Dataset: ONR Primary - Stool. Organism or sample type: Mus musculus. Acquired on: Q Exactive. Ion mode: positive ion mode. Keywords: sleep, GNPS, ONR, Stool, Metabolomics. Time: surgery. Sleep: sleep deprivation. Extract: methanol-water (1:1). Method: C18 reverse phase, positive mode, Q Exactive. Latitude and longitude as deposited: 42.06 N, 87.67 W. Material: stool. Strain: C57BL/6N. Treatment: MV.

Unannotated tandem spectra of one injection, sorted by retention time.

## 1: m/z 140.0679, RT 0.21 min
74.0966 : 310
80.9451 : 88
82.0138 : 193
98.9555 : 35
100.0242 : 999
114.0887 : 31
116.9656 : 418
117.9902 : 30
118.0347 : 340
140.0680 : 466

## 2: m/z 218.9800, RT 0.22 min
84.9596 : 40
134.9985 : 36
153.0091 : 13
162.9935 : 37
172.9777 : 33
190.9883 : 235
191.9892 : 28
200.9725 : 189
201.9735 : 27
218.9832 : 999

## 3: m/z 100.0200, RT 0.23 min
58.9981 : 727
59.9989 : 41
77.0084 : 571
78.0092 : 31
82.0138 : 999
83.0143 : 44
95.0188 : 85

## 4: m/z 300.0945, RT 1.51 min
70.0656 : 125
271.8735 : 100
300.0944 : 999

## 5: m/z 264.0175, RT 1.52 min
70.0652 : 263
120.0805 : 435
122.0703 : 195
164.0703 : 187
192.1221 : 213
220.1329 : 305
220.1904 : 241
236.0232 : 263
238.0389 : 286
264.0177 : 999

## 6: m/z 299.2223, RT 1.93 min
73.8934 : 46
83.0604 : 84
84.0809 : 100
86.0966 : 58
299.2232 : 999

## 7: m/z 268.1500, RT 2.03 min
70.0652 : 62
82.0649 : 108
84.0808 : 288
85.0398 : 272
268.1521 : 999

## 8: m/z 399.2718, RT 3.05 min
70.0655 : 121
72.0810 : 41
84.0809 : 124
86.0965 : 82
110.0717 : 37
116.0710 : 34
202.0601 : 98
381.1883 : 73
399.2721 : 999

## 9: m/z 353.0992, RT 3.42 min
70.0653 : 5
84.0807 : 15
107.0855 : 5
110.0712 : 14
156.0764 : 15
309.1095 : 7
353.0994 : 999

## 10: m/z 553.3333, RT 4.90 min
105.0699 : 98
285.3424 : 95
297.1650 : 106
352.3505 : 104
379.1775 : 85
425.9432 : 85
511.3046 : 125
512.3050 : 131
534.3152 : 108
553.3350 : 999

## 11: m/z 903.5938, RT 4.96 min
431.2761 : 999
432.2793 : 105
495.3075 : 303
496.3112 : 33

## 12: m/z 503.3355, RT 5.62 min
50.0136 : 371
81.0700 : 597
83.0854 : 452
133.1020 : 501
184.0733 : 999
203.1799 : 646
445.7062 : 434
445.7775 : 453

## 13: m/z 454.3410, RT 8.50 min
172.0496 : 132
305.2811 : 57
323.8823 : 27
454.3405 : 999

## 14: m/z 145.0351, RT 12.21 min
62.9294 : 45
84.9598 : 141
97.0076 : 80
102.9700 : 29
103.9556 : 23
104.0086 : 20
121.9661 : 221
122.0192 : 999
145.0353 : 24
